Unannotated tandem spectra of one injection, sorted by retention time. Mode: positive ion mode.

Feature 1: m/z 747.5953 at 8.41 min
184.0726:1.00,
185.0758:0.10,
361.2726:0.24,
390.2734:0.04,
603.5336:0.28,
604.5386:0.18,
605.5426:0.13

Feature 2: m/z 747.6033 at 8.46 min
184.0731:1.00,
185.0762:0.10,
361.2726:0.20,
390.2762:0.07,
603.5303:0.19,
604.5345:0.15,
605.5486:0.06

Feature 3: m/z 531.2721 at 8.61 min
79.0584:0.05,
107.0863:0.12,
109.1013:0.04,
113.0635:0.05,
119.0854:1.00,
120.0895:0.09,
129.0558:0.06,
133.0643:0.13,
181.0780:0.04,
225.2211:0.04

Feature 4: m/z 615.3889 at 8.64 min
138.0529:1.00,
139.0575:0.32,
144.0661:0.25,
168.0652:0.57,
204.0815:0.53,
264.2675:0.62,
366.1418:0.25,
520.5085:0.49,
522.5259:0.41,
540.5378:0.54

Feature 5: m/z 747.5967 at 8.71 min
184.0723:1.00,
185.0774:0.06,
361.2718:0.45,
362.2758:0.04,
387.2901:0.05,
390.2769:0.11,
603.5325:0.13,
604.5345:0.09,
605.5480:0.15,
606.5568:0.06

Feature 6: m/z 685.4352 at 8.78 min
184.0732:1.00,
685.4333:0.86

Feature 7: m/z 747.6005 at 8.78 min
184.0726:1.00,
185.0756:0.10,
203.1789:0.08,
361.2725:0.41,
362.2746:0.08,
390.2761:0.08,
603.5312:0.10,
604.5362:0.07,
605.5497:0.11,
609.5214:0.07

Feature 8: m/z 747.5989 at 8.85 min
184.0723:1.00,
185.0784:0.11,
361.2730:0.62,
362.2772:0.08,
390.2760:0.10,
603.5309:0.07,
604.5372:0.07,
605.5491:0.16,
606.5518:0.06,
609.5255:0.08

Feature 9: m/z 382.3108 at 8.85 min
135.1143:0.05,
159.0676:0.12,
161.0196:0.05,
167.1676:0.06,
172.0783:0.37,
181.0844:0.06,
186.0931:0.07,
205.0663:0.06,
228.1373:0.06,
382.3091:1.00

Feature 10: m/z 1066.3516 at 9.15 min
184.0708:0.15,
703.5728:1.00,
704.5820:0.39,
705.5956:0.10,
725.5544:0.43,
726.5569:0.27,
727.5620:0.05,
728.5676:0.05

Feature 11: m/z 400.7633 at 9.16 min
125.0023:0.05,
184.0721:1.00,
185.0721:0.12,
249.0618:0.06,
256.0060:0.28,
264.2670:0.12,
265.2572:0.07,
274.0023:0.07,
293.1477:0.07,
379.2574:0.07

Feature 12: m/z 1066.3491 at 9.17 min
184.0711:0.27,
703.5761:1.00,
704.5805:0.38,
705.5716:0.12,
725.5552:0.59,
726.5624:0.21

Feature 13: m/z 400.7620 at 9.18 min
109.1010:0.08,
184.0724:1.00,
237.9941:0.07,
256.0004:0.28,
258.0008:0.08,
274.0092:0.08,
293.1466:0.12,
294.1516:0.07,
370.2513:0.08,
370.7391:0.09

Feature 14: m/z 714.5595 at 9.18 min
184.0733:1.00,
185.0747:0.08,
666.4821:0.12,
703.5723:0.13,
704.5742:0.07

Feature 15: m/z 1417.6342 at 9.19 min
480.4010:0.06,
703.5740:1.00,
704.5839:0.33,
705.5737:0.16,
721.6393:0.07,
725.5399:0.07,
834.5924:0.06,
1406.1482:0.24,
1407.1395:0.29,
1408.2035:0.08

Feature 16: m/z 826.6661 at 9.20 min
86.0971:0.05,
146.9807:0.07,
184.0723:1.00,
185.0754:0.12,
645.4843:0.17,
646.4873:0.08,
769.4709:0.11,
770.4907:0.06

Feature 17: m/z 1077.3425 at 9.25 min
184.0743:0.09,
703.5759:0.28,
704.5792:0.25,
725.5534:1.00,
726.5542:0.41,
727.5721:0.08,
731.5360:0.09,
780.5626:0.09,
782.5480:0.07,
808.5873:0.09

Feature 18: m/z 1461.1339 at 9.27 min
184.0718:0.49,
703.5722:1.00,
704.5730:0.52,
705.5833:0.20,
706.5655:0.14,
725.5569:0.30,
726.5646:0.15,
727.5522:0.14,
1428.1073:0.13,
1461.1376:0.49

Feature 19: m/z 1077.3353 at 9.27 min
184.0703:0.10,
540.5170:0.06,
703.5793:0.26,
725.5573:1.00,
726.5540:0.26,
727.5626:0.05,
780.5480:0.07,
806.5681:0.11,
818.5924:0.07,
828.5490:0.08

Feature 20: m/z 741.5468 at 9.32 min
184.0727:1.00,
601.5150:0.09,
603.5351:0.07,
741.5554:0.04

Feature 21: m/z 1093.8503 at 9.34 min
184.0723:0.12,
703.5737:1.00,
704.5798:0.22,
705.5820:0.10,
706.5823:0.09,
725.5529:0.49,
726.5649:0.23,
728.5522:0.10,
780.5560:0.13,
792.5898:0.09

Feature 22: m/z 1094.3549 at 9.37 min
184.0717:0.24,
548.3954:0.11,
703.5707:1.00,
704.5762:0.53,
705.5864:0.15,
725.5612:0.76,
726.5576:0.31,
727.5458:0.15,
780.5364:0.18,
781.5328:0.08

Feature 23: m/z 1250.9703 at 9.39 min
184.0768:0.46,
481.4020:0.04,
702.9349:0.08,
703.5748:1.00,
704.5707:0.42,
725.5771:0.12,
726.5793:0.06,
758.5696:0.05,
780.5434:0.05,
1192.7725:0.05

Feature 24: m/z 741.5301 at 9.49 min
184.0725:1.00,
599.5032:0.07,
601.5193:0.05,
603.5344:0.04

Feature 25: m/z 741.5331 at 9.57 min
184.0729:1.00,
599.5044:0.06,
601.5161:0.06

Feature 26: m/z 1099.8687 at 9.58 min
206.0861:0.10,
703.5690:0.56,
704.5726:0.44,
725.5598:1.00,
726.5535:0.40,
728.5584:0.10,
770.6267:0.09,
792.5934:0.13,
794.6041:0.11,
806.5644:0.10

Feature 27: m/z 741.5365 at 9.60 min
184.0726:1.00,
185.0761:0.05,
599.4977:0.05,
601.5178:0.04,
603.5336:0.04

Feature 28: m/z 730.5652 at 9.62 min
184.0733:1.00,
337.2720:0.06,
339.2867:0.05,
392.2921:0.05,
543.4924:0.05,
667.4843:0.07,
668.4818:0.05,
726.5609:0.14,
727.5632:0.08

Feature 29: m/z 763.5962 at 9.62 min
184.0727:1.00,
185.0758:0.07,
759.5699:0.08,
760.5831:0.30,
761.5850:0.21

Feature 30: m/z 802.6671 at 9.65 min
146.9826:0.28,
184.0731:1.00,
185.0764:0.07,
361.2746:0.08,
599.5018:0.09,
621.4859:0.23,
623.5004:0.29,
745.4761:0.25,
746.4803:0.09,
747.4920:0.28

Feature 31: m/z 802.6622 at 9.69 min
146.9831:0.11,
184.0728:1.00,
185.0765:0.09,
621.4843:0.17,
622.4852:0.08,
623.4995:0.17,
745.4755:0.19,
746.4835:0.10,
747.4935:0.16

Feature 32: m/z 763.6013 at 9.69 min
184.0727:1.00,
185.0762:0.10,
759.5712:0.08,
760.5811:0.32,
761.5878:0.22

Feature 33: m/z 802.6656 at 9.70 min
146.9819:0.19,
184.0730:1.00,
185.0746:0.11,
599.4970:0.05,
621.4826:0.16,
622.4875:0.11,
623.4979:0.21,
745.4799:0.20,
746.4824:0.05,
747.4910:0.24

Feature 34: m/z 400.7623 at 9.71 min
109.1057:0.14,
111.0499:0.11,
111.1231:0.12,
147.0100:0.10,
184.0734:1.00,
185.0752:0.17,
219.0461:0.14,
234.0469:0.18,
256.0022:0.12,
256.1298:0.11

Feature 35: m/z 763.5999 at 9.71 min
184.0731:1.00,
185.0751:0.09,
759.5737:0.08,
760.5846:0.32,
761.5880:0.23

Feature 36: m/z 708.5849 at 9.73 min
184.0728:1.00,
185.0763:0.25,
186.0768:0.11

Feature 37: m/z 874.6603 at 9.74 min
109.1011:0.05,
184.0739:1.00,
390.2900:0.05,
398.3221:0.05,
814.5895:0.05,
817.5809:0.06,
871.6230:0.11,
872.6277:0.06,
872.6573:0.08,
874.6578:0.08

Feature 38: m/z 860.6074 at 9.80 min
184.0730:1.00,
185.0793:0.07,
262.2532:0.43,
263.2549:0.10,
264.2636:0.07,
281.2690:0.09,
500.4812:0.08,
518.4927:0.66,
519.5002:0.18,
842.6091:0.12

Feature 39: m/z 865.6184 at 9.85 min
184.0726:1.00,
184.1048:0.13,
262.2504:0.08,
264.2675:0.18,
518.4993:0.09,
519.4932:0.17,
520.5002:0.16,
843.5992:0.07,
862.6339:0.11,
865.6193:0.13

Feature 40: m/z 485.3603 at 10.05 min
86.0974:0.15,
111.0431:0.09,
263.0816:0.43,
268.2990:0.24,
319.1472:0.63,
327.2892:0.13,
375.2078:1.00,
376.2174:0.14,
431.2654:0.17,
485.3604:0.87

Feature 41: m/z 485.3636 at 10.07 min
140.1077:0.16,
263.0832:0.29,
264.0840:0.16,
319.1448:0.68,
320.1501:0.23,
326.2866:0.36,
375.2087:1.00,
376.2052:0.22,
382.3677:0.20,
485.3582:0.99

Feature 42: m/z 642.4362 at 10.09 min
119.0853:1.00,
120.0901:0.10,
253.1092:0.09,
281.0999:0.11,
297.1586:0.09,
323.1750:0.10,
525.3463:0.09,
624.5042:0.11,
625.4055:0.22,
640.6115:0.23

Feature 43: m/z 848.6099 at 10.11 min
184.0720:1.00,
250.2523:0.40,
251.2569:0.07,
264.2683:0.09,
488.4820:0.12,
506.4895:0.51,
507.4900:0.14,
807.9882:0.07,
830.6034:0.13,
846.6332:0.08

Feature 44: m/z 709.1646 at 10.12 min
184.0723:1.00,
185.0760:0.32,
186.0767:0.19,
707.1671:0.12,
709.1645:0.13

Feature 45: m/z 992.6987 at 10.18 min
184.0695:0.04,
266.2845:0.04,
601.4037:0.04,
665.6452:0.04,
725.5569:0.04,
725.6023:0.04,
792.5864:0.08,
816.5831:0.06,
989.8087:0.05,
992.7032:1.00

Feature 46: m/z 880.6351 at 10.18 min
184.0732:1.00,
185.0749:0.07,
186.0794:0.09,
300.2891:0.10,
318.2983:0.06,
538.5188:0.37,
539.5137:0.12,
556.5291:0.69,
557.5392:0.15,
878.7223:0.07

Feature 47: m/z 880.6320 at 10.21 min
123.0396:0.07,
184.0724:1.00,
300.2857:0.06,
305.9814:0.06,
499.2585:0.05,
538.5153:0.21,
539.5316:0.10,
556.5297:0.36,
557.5319:0.23,
878.6976:0.12

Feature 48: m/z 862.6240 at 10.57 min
184.0724:0.37,
264.2662:0.65,
265.2725:0.11,
282.2779:0.16,
502.4974:0.18,
503.5020:0.10,
520.5070:1.00,
521.5093:0.31,
844.6082:0.18,
845.6172:0.16

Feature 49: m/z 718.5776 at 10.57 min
184.0727:1.00,
185.0750:0.06,
282.2745:0.05,
300.2942:0.07,
359.2584:0.05,
538.5175:0.23,
539.5200:0.05,
556.5301:0.11,
557.5340:0.06,
577.5153:0.06

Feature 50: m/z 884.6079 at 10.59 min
100.0878:0.01,
184.0715:0.13,
209.1275:0.01,
239.2114:0.01,
281.1326:0.01,
533.8193:0.01,
561.4167:0.01,
761.6617:0.01,
882.5228:0.02,
884.6060:1.00

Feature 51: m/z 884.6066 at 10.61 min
162.1411:0.01,
184.0727:0.06,
197.0834:0.01,
880.7066:0.02,
881.4731:0.01,
881.5736:0.01,
881.7267:0.01,
882.5150:0.01,
882.5960:0.01,
884.6058:1.00

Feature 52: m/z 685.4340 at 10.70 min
184.0713:0.17,
192.0836:0.08,
221.1070:0.07,
361.2446:0.06,
399.1847:0.05,
495.2729:0.09,
496.2647:0.06,
553.3461:0.05,
664.4544:0.09,
685.4367:1.00

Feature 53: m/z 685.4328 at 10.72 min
121.1001:0.05,
143.1062:0.05,
179.0648:0.05,
184.0740:0.09,
209.1147:0.05,
221.1002:0.07,
325.1649:0.05,
340.1469:0.09,
683.5640:0.08,
685.4337:1.00

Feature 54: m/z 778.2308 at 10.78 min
184.0727:0.74,
223.0632:0.36,
355.0714:0.66,
361.2720:0.73,
371.1009:1.00,
372.1008:0.61,
373.0927:0.36,
389.3017:0.46,
429.0893:0.40,
445.1162:0.60

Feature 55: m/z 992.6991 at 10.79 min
127.0748:0.10,
132.0777:0.08,
222.1676:0.09,
385.0054:0.09,
459.2550:0.10,
497.1917:0.10,
521.5109:0.16,
844.6088:0.09,
989.7878:0.13,
992.7077:1.00

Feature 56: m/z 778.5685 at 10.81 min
184.0725:1.00,
223.0618:0.14,
355.0706:0.36,
356.0681:0.14,
361.2735:0.22,
371.0974:0.19,
387.2909:0.12,
429.0879:0.12,
599.4961:0.12,
723.4886:0.23

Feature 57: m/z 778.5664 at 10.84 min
146.9821:0.20,
184.0723:1.00,
355.0694:0.38,
356.0700:0.21,
359.0284:0.13,
361.2749:0.23,
371.0970:0.14,
389.2990:0.17,
599.4964:0.25,
723.4969:0.16

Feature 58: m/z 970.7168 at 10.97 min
264.2673:0.74,
282.2760:0.23,
610.5928:0.24,
611.5872:0.24,
628.6056:1.00,
629.6030:0.61,
630.6127:0.33,
952.7128:0.35,
953.7061:0.15,
967.6881:0.15

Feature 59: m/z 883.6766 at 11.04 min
187.0359:0.15,
453.3330:1.00,
454.3368:0.32,
455.3405:0.04

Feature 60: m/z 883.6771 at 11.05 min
187.0366:0.21,
453.3331:1.00,
454.3369:0.29,
455.3363:0.05

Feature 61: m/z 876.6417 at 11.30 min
184.0707:0.33,
264.2678:0.87,
265.2697:0.18,
282.2802:0.19,
516.5104:0.20,
534.5247:1.00,
535.5358:0.30,
808.5815:0.16,
858.6499:0.23,
859.6376:0.15

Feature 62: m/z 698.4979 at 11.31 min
119.0843:1.00,
137.0566:0.09,
165.0514:0.13,
184.0722:0.37,
264.2632:0.17,
267.1222:0.12,
280.1171:0.10,
337.2701:0.23,
339.2910:0.21,
681.4720:0.09

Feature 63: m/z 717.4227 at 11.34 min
83.0854:0.05,
184.0725:0.53,
193.0838:0.08,
193.1561:0.07,
223.0893:0.06,
329.1618:0.08,
497.2784:1.00,
498.2794:0.23,
715.5792:0.10,
717.4241:0.34

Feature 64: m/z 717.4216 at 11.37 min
184.0715:1.00,
185.0792:0.08,
355.0722:0.11,
361.1563:0.08,
391.2400:0.07,
435.3636:0.09,
476.3477:0.08,
497.2830:0.23,
577.5150:0.15,
717.4265:0.13

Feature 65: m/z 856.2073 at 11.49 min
184.0748:0.41,
355.0670:0.79,
356.0740:0.59,
357.0658:0.66,
358.0722:0.23,
359.0249:0.23,
372.0981:0.25,
373.0960:0.42,
374.1007:0.29,
856.2075:1.00

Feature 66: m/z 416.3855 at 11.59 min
109.1001:0.05,
121.0985:0.04,
122.0940:0.04,
137.0946:0.03,
149.1289:0.03,
150.0901:0.21,
151.0953:0.03,
175.1077:0.03,
223.0556:0.03,
416.3866:1.00

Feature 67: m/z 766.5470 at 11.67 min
146.9822:0.10,
164.0080:0.12,
184.0723:1.00,
185.0798:0.06,
625.5205:0.15,
626.5283:0.07,
707.5178:0.05,
708.4977:0.06,
709.5134:0.06,
727.4728:0.06

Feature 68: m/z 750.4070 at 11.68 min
184.0727:0.10,
709.3800:1.00,
710.3837:0.42,
711.3802:0.58,
712.3826:0.19

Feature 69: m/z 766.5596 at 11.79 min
184.0730:1.00,
266.2853:0.04,
339.2879:0.06,
340.2929:0.06,
561.5129:0.05,
625.5131:0.31,
626.5212:0.14,
627.5331:0.13

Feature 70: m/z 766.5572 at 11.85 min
109.1006:0.07,
181.0803:0.07,
184.0720:1.00,
185.0723:0.11,
284.2951:0.07,
427.2671:0.05,
608.5118:0.06,
625.5142:0.11,
709.5321:0.06,
727.4415:0.08

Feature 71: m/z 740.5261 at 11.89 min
175.1460:0.10,
184.0734:1.00,
185.0751:0.13,
186.0769:0.11,
313.2764:0.14,
361.2717:0.14,
599.4992:0.27,
599.5443:0.08,
603.5546:0.10,
681.4755:0.09

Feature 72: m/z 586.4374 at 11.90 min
333.2470:0.06,
362.1819:0.10,
363.1927:0.06,
418.2536:0.20,
419.2570:0.09,
474.3141:1.00,
475.3157:0.31,
530.3757:0.29,
531.3750:0.12,
586.4370:0.12

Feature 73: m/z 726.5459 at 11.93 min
146.9828:0.35,
184.0727:0.45,
337.2731:0.94,
338.2715:0.29,
339.2857:0.57,
361.2710:0.40,
542.4912:1.00,
543.5010:0.58,
666.4846:1.00,
667.4789:0.61

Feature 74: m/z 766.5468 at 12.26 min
120.9721:0.08,
146.9805:0.11,
164.0072:0.07,
184.0728:1.00,
185.0773:0.18,
339.2885:0.08,
625.5253:0.22,
626.5363:0.08,
707.4953:0.10,
709.5159:0.05

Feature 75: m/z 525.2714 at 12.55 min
123.0411:0.79,
181.0838:0.46,
193.0844:0.44,
221.1145:0.37,
223.0928:0.36,
237.1089:0.33,
283.2622:0.93,
522.5954:1.00,
523.2853:0.29,
523.5996:0.66

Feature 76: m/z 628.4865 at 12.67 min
137.0536:0.14,
235.1981:0.10,
253.1033:0.17,
281.1300:0.15,
286.3007:0.11,
339.1374:0.11,
355.0646:0.12,
560.5013:1.00,
561.5036:0.75,
562.4987:0.15

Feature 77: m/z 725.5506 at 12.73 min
123.0422:0.14,
164.0083:0.12,
184.0695:0.16,
337.2720:0.25,
542.4930:1.00,
543.4943:0.22,
666.4780:0.81,
667.4811:0.23,
681.4744:0.26,
725.5582:0.34

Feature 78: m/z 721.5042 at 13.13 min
164.0085:0.14,
184.0732:1.00,
185.0748:0.13,
279.2677:0.05,
337.2671:0.06,
542.4877:0.31,
577.5259:0.06,
666.4835:0.16,
681.4767:0.11,
685.4384:0.05

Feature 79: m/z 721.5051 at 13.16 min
86.0972:0.06,
164.0083:0.08,
184.0732:1.00,
185.0777:0.08,
279.2657:0.05,
542.4915:0.28,
666.4835:0.18,
681.4851:0.06

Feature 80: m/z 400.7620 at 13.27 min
86.0961:0.06,
184.0725:1.00,
250.0652:0.05,
256.0029:0.22,
264.2681:0.09,
274.0074:0.07,
293.1472:0.14,
294.1536:0.08,
300.1585:0.08,
370.2390:0.08

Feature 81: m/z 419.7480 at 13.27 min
124.9999:0.28,
163.0146:0.44,
181.0246:0.16,
184.0724:1.00,
185.0105:0.13,
223.0269:0.16,
306.1412:0.12,
358.1649:0.25,
359.1646:0.48,
360.1689:0.16

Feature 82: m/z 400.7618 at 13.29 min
86.0969:0.11,
184.0727:1.00,
185.0755:0.05,
251.1319:0.05,
256.0024:0.26,
264.2679:0.09,
274.0112:0.10,
293.1562:0.08,
300.1573:0.06,
370.2369:0.07

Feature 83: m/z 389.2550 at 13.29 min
86.0947:0.12,
124.9985:0.18,
184.0741:1.00,
185.0777:0.19,
242.0519:0.14,
256.0106:0.10,
258.0023:0.16,
259.1334:0.10,
287.1506:0.12,
333.1569:0.14

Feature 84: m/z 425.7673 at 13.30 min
123.0409:0.10,
184.0727:1.00,
185.0743:0.16,
231.0526:0.11,
256.0022:0.12,
312.0261:0.17,
335.1611:0.17,
355.1895:0.11,
358.1618:0.11,
359.1659:0.32

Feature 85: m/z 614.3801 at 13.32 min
138.0534:0.58,
168.0638:0.31,
186.0760:0.23,
204.0854:0.49,
264.2682:1.00,
265.2706:0.22,
366.1378:0.24,
502.4988:0.16,
520.5074:0.64,
521.5046:0.18

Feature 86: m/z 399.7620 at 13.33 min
125.0015:0.09,
184.0718:1.00,
214.9383:0.09,
237.9909:0.14,
256.0026:0.55,
257.0052:0.12,
264.2685:0.14,
274.0096:0.23,
335.1646:0.20,
370.2462:0.19

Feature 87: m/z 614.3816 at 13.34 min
126.0544:0.22,
138.0534:0.97,
168.0662:0.41,
204.0867:0.75,
264.2685:1.00,
265.2704:0.32,
366.1357:0.36,
502.4995:0.40,
520.5060:0.68,
521.5148:0.27

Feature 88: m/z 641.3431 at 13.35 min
138.0555:0.43,
168.0646:0.58,
204.0883:0.25,
264.2677:1.00,
366.1332:0.62,
379.0312:0.26,
420.0551:0.83,
421.0643:0.24,
520.4980:0.27,
521.5115:0.22

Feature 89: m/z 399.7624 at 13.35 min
104.1053:0.10,
184.0731:1.00,
256.0031:0.60,
257.0047:0.17,
264.2684:0.26,
274.0142:0.28,
335.1679:0.11,
339.2202:0.11,
370.2470:0.14,
379.2516:0.15

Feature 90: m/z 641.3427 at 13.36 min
138.0559:0.32,
168.0633:0.24,
252.2703:0.19,
264.2660:0.96,
318.0279:0.21,
366.1386:1.00,
367.1427:0.20,
420.0527:0.91,
421.0586:0.36,
520.5046:0.32

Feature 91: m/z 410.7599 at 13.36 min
124.9973:0.27,
181.0249:0.27,
335.1662:0.41,
339.2221:0.50,
343.1906:1.00,
344.2035:0.38,
355.1980:0.23,
359.1621:0.48,
360.1688:0.23,
361.2031:0.77

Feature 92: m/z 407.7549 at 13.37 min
124.9991:0.64,
163.0196:0.33,
184.0715:0.30,
335.1604:0.34,
337.1805:0.37,
343.1974:1.00,
347.1910:0.28,
355.1894:0.68,
357.2321:0.29,
361.2007:0.50

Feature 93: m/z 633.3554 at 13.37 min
110.1198:0.07,
138.0574:0.08,
168.0638:0.09,
184.0713:0.07,
261.0262:0.06,
264.2664:0.09,
279.0356:0.09,
366.1369:0.09,
542.3120:0.07,
633.3554:1.00

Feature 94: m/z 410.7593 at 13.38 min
163.0120:0.17,
184.0712:0.29,
335.1656:0.23,
339.2210:0.39,
343.1924:1.00,
344.1989:0.17,
355.1923:0.22,
357.2263:0.33,
359.1648:0.32,
361.2055:0.34

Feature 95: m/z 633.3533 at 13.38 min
138.0541:0.06,
184.0707:0.07,
186.0736:0.06,
204.0841:0.06,
264.2698:0.09,
279.0357:0.15,
366.1419:0.12,
542.3072:0.08,
624.8662:0.05,
633.3513:1.00

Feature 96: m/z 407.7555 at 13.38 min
163.0144:0.50,
184.0703:0.59,
331.2199:0.23,
337.1822:0.33,
339.2206:0.38,
343.1898:0.67,
347.1834:0.25,
353.1747:0.36,
355.1888:1.00,
361.2033:0.39

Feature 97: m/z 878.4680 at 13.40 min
136.0721:0.06,
184.0726:0.12,
229.1546:0.08,
733.1484:0.08,
833.2055:0.07,
876.2507:0.09,
876.4526:0.17,
876.6622:0.11,
876.8039:0.09,
878.4708:1.00

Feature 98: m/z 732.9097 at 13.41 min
184.0725:1.00,
185.0743:0.06,
339.2855:0.10,
729.5668:0.05,
732.9095:0.55

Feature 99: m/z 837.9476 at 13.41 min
184.0713:1.00,
202.0781:0.28,
259.1018:0.21,
834.4481:0.28,
834.6094:0.25,
835.5181:0.43,
835.5975:0.30,
835.7469:0.29,
836.0212:0.49,
837.9547:0.84

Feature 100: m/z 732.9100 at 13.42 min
175.1208:0.05,
184.0729:1.00,
185.0763:0.12,
340.2913:0.05,
544.3252:0.05,
544.8328:0.05,
728.4149:0.05,
728.9086:0.06,
731.0415:0.05,
732.9149:0.48

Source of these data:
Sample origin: Homo sapiens
Instrument: maXis
Preparation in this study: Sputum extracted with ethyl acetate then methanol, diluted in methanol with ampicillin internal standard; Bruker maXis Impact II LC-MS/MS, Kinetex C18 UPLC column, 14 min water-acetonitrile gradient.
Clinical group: cystic fibrosis
Method: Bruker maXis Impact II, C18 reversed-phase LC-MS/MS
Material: sputum
Extract: ethyl acetate and methanol
Title: Longitudinal CF Sputum Samples
